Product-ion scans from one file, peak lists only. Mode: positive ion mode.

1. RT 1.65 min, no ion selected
#m/z, intensidad
634.1, 38
703.8, 38
705.4, 25
732.8, 25
758.4, 38
758.6, 50
758.9, 100
759.2, 38
759.8, 38
760.4, 50
760.7, 25
780.8, 25
782.4, 25
783.9, 38
785.3, 25
786.7, 38
787.1, 25
787.6, 25
801.0, 38
807.6, 38
810.7, 62
811.3, 38

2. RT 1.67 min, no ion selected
#m/z, intensidad
496.5, 100
676.7, 67
703.2, 67
703.6, 67
704.7, 67
714.2, 67
758.5, 67
758.8, 67
759.6, 67
760.1, 67
760.6, 67
760.9, 67
761.1, 67
761.8, 67
762.8, 100
774.6, 67
782.6, 67
785.2, 67
787.4, 100
788.7, 100
798.1, 67
806.8, 67

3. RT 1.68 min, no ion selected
#m/z, intensidad
733.8, 40
748.6, 60
758.3, 60
758.8, 40
759.1, 60
759.6, 40
760.0, 40
760.5, 40
760.9, 100
761.6, 40
784.6, 40
785.0, 80
786.4, 60
786.8, 60
787.5, 80
788.3, 40
788.6, 40
789.7, 40
793.2, 40
810.4, 60
810.9, 40
821.3, 40

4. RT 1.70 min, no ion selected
#m/z, intensidad
701.4, 43
703.5, 71
734.7, 43
735.8, 71
758.2, 43
758.4, 86
758.7, 100
759.3, 43
759.7, 71
760.1, 71
760.5, 57
761.6, 86
782.4, 43
782.7, 43
782.9, 57
784.9, 43
785.5, 71
786.6, 57
786.8, 86
787.3, 57
789.3, 43
795.7, 43

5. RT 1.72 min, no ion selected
#m/z, intensidad
592.5, 60
701.6, 60
703.4, 40
703.7, 60
717.2, 40
721.7, 40
732.5, 40
734.6, 40
735.3, 40
758.5, 40
758.8, 60
760.2, 60
760.4, 100
760.7, 100
761.0, 40
782.5, 80
785.4, 60
785.7, 40
787.6, 100
792.4, 60
807.6, 60
814.4, 60

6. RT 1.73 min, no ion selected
#m/z, intensidad
717.3, 40
720.4, 40
758.2, 40
758.4, 80
758.7, 100
759.2, 40
759.5, 80
760.7, 80
776.8, 40
783.0, 60
784.7, 60
786.0, 60
786.2, 40
786.6, 100
786.8, 40
788.8, 40
791.7, 80
806.0, 80
808.8, 40
810.4, 60
810.8, 40
817.1, 60

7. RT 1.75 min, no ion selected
#m/z, intensidad
456.2, 18
703.6, 18
731.2, 27
758.3, 45
758.5, 64
758.7, 55
759.9, 18
760.6, 45
760.9, 100
761.5, 36
772.8, 36
782.4, 27
784.5, 18
784.8, 18
786.8, 18
786.8, 27
787.5, 18
788.4, 27
810.8, 36
815.9, 18
834.5, 18
846.6, 36

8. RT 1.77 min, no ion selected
#m/z, intensidad
418.2, 50
575.2, 33
696.5, 33
732.6, 50
758.3, 50
758.5, 33
758.9, 33
759.9, 33
760.6, 33
760.8, 100
782.2, 33
786.2, 67
786.4, 50
786.8, 50
787.5, 33
788.5, 50
789.0, 50
795.8, 50
806.3, 33
807.5, 33
808.4, 33
811.2, 67

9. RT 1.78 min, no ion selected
#m/z, intensidad
431.4, 40
530.5, 40
703.7, 40
712.4, 40
730.9, 100
758.2, 60
758.6, 40
758.9, 60
759.5, 40
759.8, 80
760.0, 40
760.7, 40
761.0, 40
761.8, 60
775.5, 40
784.4, 40
785.8, 60
786.6, 80
787.1, 40
787.9, 60
788.7, 40
813.4, 60

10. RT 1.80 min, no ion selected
#m/z, intensidad
642.4, 29
703.6, 29
703.9, 57
731.7, 43
756.9, 43
759.0, 43
759.6, 43
760.4, 29
760.6, 100
760.8, 29
761.1, 29
761.7, 29
763.8, 29
786.4, 29
786.6, 29
789.9, 29
806.6, 43
807.6, 43
810.2, 29
810.5, 29
812.3, 29
881.9, 43

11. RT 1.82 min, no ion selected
#m/z, intensidad
704.2, 20
731.6, 20
734.5, 20
744.7, 40
758.2, 20
758.4, 40
759.3, 60
759.5, 40
759.7, 40
760.3, 40
760.6, 80
760.9, 40
761.4, 40
761.8, 40
762.0, 20
769.6, 20
780.6, 40
782.3, 60
786.4, 100
788.3, 60
810.3, 60
812.8, 40

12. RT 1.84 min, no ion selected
#m/z, intensidad
703.5, 50
705.3, 50
746.6, 50
758.6, 50
759.7, 50
759.9, 50
760.1, 50
760.7, 75
762.3, 50
768.8, 50
781.9, 50
782.7, 75
783.1, 50
786.5, 50
790.1, 50
799.5, 50
802.6, 75
807.2, 50
808.4, 75
810.5, 50
810.7, 75
876.9, 100

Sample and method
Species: Homo sapiens
Instrument: ABI Sciex 5500 QTrap
Clinical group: sepsis-induced direct ARDS
Material: serum
Run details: factor: pARDS
Study: Targeted metabolomics for ARDS
Accession: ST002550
